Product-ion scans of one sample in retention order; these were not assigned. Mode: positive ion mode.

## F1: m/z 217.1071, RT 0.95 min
135.1089 (30)
170.0121 (30)
179.1054 (100)

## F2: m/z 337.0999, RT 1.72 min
174.9842 (47)
301.1336 (84)
311.1998 (100)

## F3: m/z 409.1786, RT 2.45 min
119.8905 (7)
168.1981 (5)
225.1328 (7)
257.0686 (23)
268.0785 (4)
347.1063 (4)
360.2920 (7)
364.2216 (7)
407.1283 (10)
407.1910 (26)
409.1826 (100)

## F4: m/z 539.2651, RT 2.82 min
84.8916 (5)
152.0836 (5)
171.0551 (9)
193.0837 (11)
207.0786 (14)
221.0980 (10)
235.9685 (5)
243.1583 (6)
261.0500 (6)
261.1079 (11)
264.1828 (5)
265.1167 (8)
267.0519 (10)
267.1639 (10)
270.2975 (5)
281.1400 (20)
283.1617 (9)
292.0983 (9)
295.1442 (15)
307.1432 (13)
329.1255 (11)
334.8700 (14)
337.1053 (20)
338.0966 (7)
346.3027 (5)
368.8204 (5)
447.1678 (10)
451.4334 (12)
479.3509 (9)
480.5609 (8)
481.2619 (9)
532.0787 (9)
536.0308 (5)
536.1520 (5)
537.2712 (19)
539.2672 (100)

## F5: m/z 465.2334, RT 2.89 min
75.9521 (4)
119.0622 (17)
133.0429 (13)
153.1282 (10)
158.9092 (4)
161.1825 (4)
165.0846 (13)
166.9900 (6)
169.1167 (9)
183.0351 (11)
191.1452 (12)
223.0658 (7)
233.0143 (10)
237.0798 (11)
259.0852 (25)
267.1232 (13)
267.1494 (7)
282.1229 (8)
285.0608 (22)
287.0154 (12)
303.0873 (12)
304.0753 (10)
307.0896 (6)
362.3152 (4)
393.1299 (5)
399.8080 (4)
405.6728 (3)
407.1614 (7)
420.0493 (4)
420.2273 (15)
437.2352 (6)
463.0877 (11)
463.2010 (12)
463.2555 (26)
465.2298 (100)

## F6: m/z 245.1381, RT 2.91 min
120.8349 (16)
125.0888 (74)
143.1138 (50)
188.1294 (10)
189.1022 (100)
190.1195 (39)
219.1969 (16)
220.8913 (17)
227.1150 (55)
228.1216 (21)

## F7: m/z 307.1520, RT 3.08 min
93.0551 (90)
170.9981 (73)
183.0083 (63)
189.1077 (81)
215.0005 (42)
231.1057 (49)
261.1738 (48)
263.0772 (100)
264.0963 (64)
287.7088 (27)
305.1098 (69)
305.1412 (100)
305.2197 (61)

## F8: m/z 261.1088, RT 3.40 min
123.0555 (98)
129.1468 (33)
173.0874 (78)
181.2036 (65)
183.1346 (80)
198.0974 (100)
215.1338 (89)
233.1689 (96)
245.1440 (80)

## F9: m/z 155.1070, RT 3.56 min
91.0533 (15)
93.0698 (15)
93.0813 (16)
95.0490 (12)
95.0855 (80)
96.0864 (25)
99.0422 (17)
102.0620 (17)
109.0965 (18)
119.0825 (14)
127.0795 (10)
137.0815 (31)
138.0560 (9)
139.1080 (5)
155.1102 (100)

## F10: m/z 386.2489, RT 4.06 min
97.0594 (11)
111.0669 (11)
160.9987 (15)
167.0547 (11)
174.1010 (13)
177.0385 (9)
189.1113 (8)
195.0654 (10)
205.0679 (9)
205.1183 (8)
208.0860 (8)
209.1227 (13)
223.1127 (11)
245.1540 (7)
253.1194 (7)
257.9713 (6)
259.1018 (12)
261.0198 (10)
277.0186 (6)
289.1136 (5)
289.1500 (11)
299.1255 (9)
309.2094 (8)
310.2328 (14)
319.1129 (13)
325.2778 (8)
349.2147 (10)
351.1810 (5)
352.2185 (5)
353.2090 (10)
366.0997 (11)
366.1776 (6)
368.9403 (9)
369.2649 (9)
370.2071 (9)
386.2479 (100)

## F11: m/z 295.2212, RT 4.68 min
81.0688 (26)
91.0395 (34)
91.0544 (25)
95.0838 (66)
109.0988 (24)
111.0452 (23)
111.0837 (18)
117.0715 (26)
121.0561 (19)
121.1031 (21)
135.1160 (47)
149.0628 (26)
165.1190 (22)
168.0946 (21)
175.1146 (28)
177.0947 (22)
177.1093 (22)
177.1470 (19)
179.1442 (17)
181.0663 (21)
187.1472 (26)
189.1156 (59)
194.1120 (21)
195.1710 (23)
215.0319 (21)
223.2053 (21)
225.1842 (17)
231.1674 (22)
243.0740 (13)
259.2192 (21)
273.1370 (17)
276.2071 (17)
277.1802 (30)
277.2105 (100)
278.2115 (15)
279.2132 (20)

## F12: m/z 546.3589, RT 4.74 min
107.0678 (9)
151.1040 (12)
162.0680 (8)
173.0995 (9)
175.0342 (8)
187.1223 (6)
213.0187 (7)
213.1092 (7)
214.1261 (14)
233.0586 (12)
233.0850 (40)
263.1841 (7)
301.1496 (9)
307.1997 (13)
321.9314 (8)
327.1218 (7)
331.2349 (8)
333.1403 (7)
337.1038 (100)
337.1701 (11)
338.0540 (11)
338.1152 (30)
339.0967 (20)
353.1510 (14)
365.1443 (8)
399.2440 (8)
427.1956 (7)
435.2370 (9)
508.2404 (6)
510.2051 (7)
527.3036 (8)
528.0748 (8)
528.2954 (7)
543.2114 (6)
544.2463 (7)
546.3566 (57)

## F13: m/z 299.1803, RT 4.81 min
94.0765 (8)
97.0927 (5)
99.0433 (4)
103.0748 (3)
106.0525 (2)
149.0630 (3)
163.0825 (12)
193.1565 (7)
217.0754 (5)
218.0976 (4)
219.8858 (1)
223.1999 (4)
239.1143 (4)
240.2297 (11)
251.1998 (4)
257.2247 (5)
257.2561 (4)
258.2097 (1)
259.2758 (2)
261.1609 (5)
263.1612 (4)
270.1442 (6)
275.2686 (3)
279.1817 (3)
281.0640 (3)
283.2253 (3)
297.2384 (3)
299.1808 (100)

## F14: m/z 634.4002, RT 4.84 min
83.0522 (43)
101.0651 (41)
170.0741 (36)
171.0941 (42)
175.0888 (57)
177.1396 (39)
183.0985 (45)
205.0198 (35)
205.1035 (50)
229.1293 (33)
245.1413 (38)
247.1244 (36)
249.1512 (47)
277.2131 (49)
279.7935 (47)
290.1566 (36)
333.2114 (35)
337.0293 (43)
337.0656 (45)
337.1063 (100)
338.1096 (58)
339.0995 (43)
355.1975 (35)
364.2116 (44)
365.1100 (55)
391.1945 (34)
405.2653 (39)
407.0274 (35)
457.2654 (41)
525.1058 (49)
581.3153 (44)
599.2397 (65)
614.3130 (52)
615.3267 (42)
631.4027 (46)
632.3268 (95)

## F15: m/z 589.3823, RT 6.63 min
139.0479 (3)
147.1168 (2)
157.0965 (2)
179.0954 (2)
185.1096 (3)
195.1149 (2)
199.1680 (3)
228.1251 (3)
229.1090 (2)
232.0687 (2)
271.1516 (3)
337.0907 (3)
347.2032 (2)
359.1404 (2)
365.1242 (4)
375.1865 (2)
380.1505 (2)
383.2172 (2)
406.2054 (3)
427.1312 (2)
427.1831 (2)
471.2411 (2)
509.3694 (2)
549.2815 (2)
550.3338 (2)
552.3184 (2)
573.4816 (2)
586.3740 (11)
586.4269 (19)
586.5125 (2)
586.9853 (2)
587.2440 (2)
587.2905 (3)
587.3828 (12)
587.4378 (6)
589.3854 (100)

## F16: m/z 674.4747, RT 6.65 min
98.9870 (1)
163.0787 (1)
165.0881 (1)
171.1305 (1)
227.2002 (1)
231.1190 (1)
234.0690 (1)
243.1201 (1)
247.1730 (1)
267.0909 (1)
282.2664 (1)
297.2222 (1)
305.1553 (1)
309.2107 (1)
335.2619 (1)
338.0935 (1)
355.2610 (1)
365.1366 (3)
366.1297 (1)
377.2552 (1)
393.1303 (1)
393.1959 (1)
408.9913 (1)
447.2219 (1)
454.3265 (1)
457.2284 (1)
487.2443 (1)
603.4152 (1)
654.4941 (1)
655.4466 (1)
671.3924 (1)
671.4484 (1)
672.2767 (1)
672.4307 (1)
672.4795 (1)
674.4778 (100)

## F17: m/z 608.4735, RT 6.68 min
171.1379 (3)
267.1570 (4)
282.2095 (3)
282.2773 (100)
283.2361 (3)
283.2773 (18)
370.2469 (2)
608.4713 (31)

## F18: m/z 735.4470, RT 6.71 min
117.0722 (17)
123.0848 (12)
143.1123 (12)
163.0751 (11)
177.1315 (16)
179.1469 (12)
215.0909 (13)
227.1190 (25)
227.2001 (15)
248.1250 (11)
253.0685 (12)
261.1398 (15)
291.2249 (12)
307.2622 (12)
319.1953 (16)
338.2342 (12)
342.2074 (10)
365.1124 (10)
365.1331 (17)
391.2805 (12)
393.1862 (12)
409.2368 (11)
413.3816 (11)
434.1976 (13)
453.2357 (12)
488.3358 (13)
501.2324 (15)
551.3541 (12)
655.3845 (13)
719.5172 (13)
721.4836 (12)
732.4191 (12)
733.3561 (20)
733.4182 (22)
733.4870 (14)
735.4547 (100)

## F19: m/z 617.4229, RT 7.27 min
89.0610 (9)
155.0783 (11)
157.1297 (9)
185.1374 (11)
197.1454 (15)
198.1845 (9)
203.1337 (11)
227.1885 (13)
227.2096 (12)
229.1868 (9)
261.0975 (7)
267.1320 (12)
281.2444 (8)
284.2686 (8)
296.0879 (8)
305.1054 (8)
316.2046 (8)
336.9278 (11)
337.1075 (20)
365.1309 (10)
375.1892 (8)
376.3230 (8)
394.2366 (8)
395.2045 (9)
399.0597 (9)
433.1921 (9)
495.2492 (8)
502.2696 (9)
529.3231 (12)
581.3848 (8)
613.8937 (10)
614.4243 (15)
614.4681 (13)
614.5186 (9)
615.4200 (25)
617.4197 (100)

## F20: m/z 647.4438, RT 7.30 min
98.9818 (5)
127.0755 (4)
173.0686 (4)
177.1150 (4)
220.1055 (4)
221.1506 (4)
227.2024 (7)
235.1713 (4)
245.0757 (4)
254.2454 (4)
267.1641 (7)
277.1280 (4)
301.1527 (4)
331.1981 (6)
337.0158 (6)
337.1040 (100)
338.1099 (5)
353.2668 (4)
365.1517 (4)
365.2660 (4)
366.1265 (6)
373.2188 (5)
375.2788 (4)
395.2300 (4)
395.3157 (4)
413.2110 (5)
417.2036 (4)
473.2241 (4)
473.2592 (5)
558.3389 (4)
573.2523 (4)
634.2819 (4)
635.5200 (4)
644.4133 (5)
645.4229 (36)
647.4420 (72)

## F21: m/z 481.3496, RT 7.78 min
95.0828 (6)
97.0924 (3)
165.0853 (3)
171.0963 (6)
185.1250 (5)
189.1198 (2)
190.8309 (2)
199.1311 (3)
227.1256 (2)
227.1807 (3)
229.1856 (2)
239.2310 (2)
267.2458 (2)
283.2617 (3)
284.2639 (2)
286.2240 (3)
295.2842 (2)
303.0172 (3)
308.1601 (2)
309.2805 (2)
311.2510 (2)
335.1028 (1)
363.0609 (1)
423.3760 (3)
427.6905 (1)
463.3871 (2)
476.7771 (2)
477.8525 (3)
479.3201 (4)
481.3445 (100)

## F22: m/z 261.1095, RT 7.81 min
163.0068 (6)
261.1094 (100)

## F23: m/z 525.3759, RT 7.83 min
89.1229 (1)
99.0462 (3)
193.0514 (3)
221.0478 (3)
227.1287 (6)
227.1990 (5)
245.1391 (3)
251.0568 (3)
269.1336 (4)
285.0282 (1)
298.2307 (4)
330.1524 (2)
339.2742 (2)
370.1898 (2)
383.3194 (2)
425.2628 (3)
468.2943 (2)
487.2659 (2)
489.1781 (1)
507.3661 (2)
509.3470 (2)
509.3836 (2)
516.8972 (1)
517.6044 (2)
522.3260 (2)
522.5605 (2)
523.2746 (2)
523.3342 (3)
523.3675 (13)
523.4243 (1)
525.3795 (100)

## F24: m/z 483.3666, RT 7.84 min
95.0757 (4)
138.0969 (4)
141.1375 (3)
191.1823 (3)
196.1260 (4)
200.1745 (6)
209.1100 (3)
227.1155 (2)
236.1594 (3)
297.2571 (3)
339.2952 (4)
375.2118 (3)
379.2930 (3)
481.2617 (10)
481.3430 (100)
481.7832 (2)
483.3734 (12)

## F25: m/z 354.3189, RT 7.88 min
98.9472 (17)
98.9890 (40)
117.0739 (17)
199.0763 (8)
222.0467 (36)
253.2629 (17)
298.3412 (13)
313.2977 (32)
330.2923 (6)
331.2925 (80)
332.2252 (26)
337.0640 (8)
354.3190 (100)

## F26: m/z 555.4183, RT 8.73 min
100.1102 (7)
101.0964 (7)
128.0793 (6)
149.0983 (8)
173.1552 (10)
178.0764 (9)
188.1260 (5)
199.1735 (14)
200.1795 (7)
226.2130 (12)
227.1508 (12)
227.1989 (100)
228.1445 (3)
228.2006 (16)
233.1777 (9)
255.2380 (7)
283.2087 (7)
283.2477 (7)
313.1832 (6)
314.3037 (5)
333.1781 (7)
351.1826 (4)
377.2839 (5)
414.2483 (8)
443.2451 (5)
481.3265 (4)
499.4760 (7)
537.3922 (7)
553.3721 (6)
553.4061 (5)
555.4196 (14)

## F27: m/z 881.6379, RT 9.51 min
117.0910 (7)
127.0698 (12)
127.0965 (12)
137.1008 (11)
173.1009 (11)
183.1231 (13)
210.1202 (12)
212.1646 (7)
215.1261 (12)
224.0923 (11)
227.1949 (7)
228.2076 (9)
242.1964 (8)
255.2263 (8)
264.2582 (8)
269.2085 (10)
291.2054 (9)
292.2210 (6)
311.2078 (7)
339.2870 (7)
447.3197 (7)
515.3763 (9)
543.2063 (8)
604.4129 (6)
627.4406 (14)
641.3683 (6)
675.4409 (6)
677.4087 (8)
698.2607 (10)
711.5048 (9)
741.4491 (7)
741.5582 (8)
877.6773 (7)
878.5146 (9)
878.7032 (8)
881.6348 (100)

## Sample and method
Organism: Homo sapiens
MS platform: maXis
Preparation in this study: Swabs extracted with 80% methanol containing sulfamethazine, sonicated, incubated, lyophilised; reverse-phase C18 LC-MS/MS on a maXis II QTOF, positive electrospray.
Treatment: decomposition of donor body outdoors
Material: skin swab
Clinical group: deceased
Method: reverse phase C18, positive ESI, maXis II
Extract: 80% methanol
Data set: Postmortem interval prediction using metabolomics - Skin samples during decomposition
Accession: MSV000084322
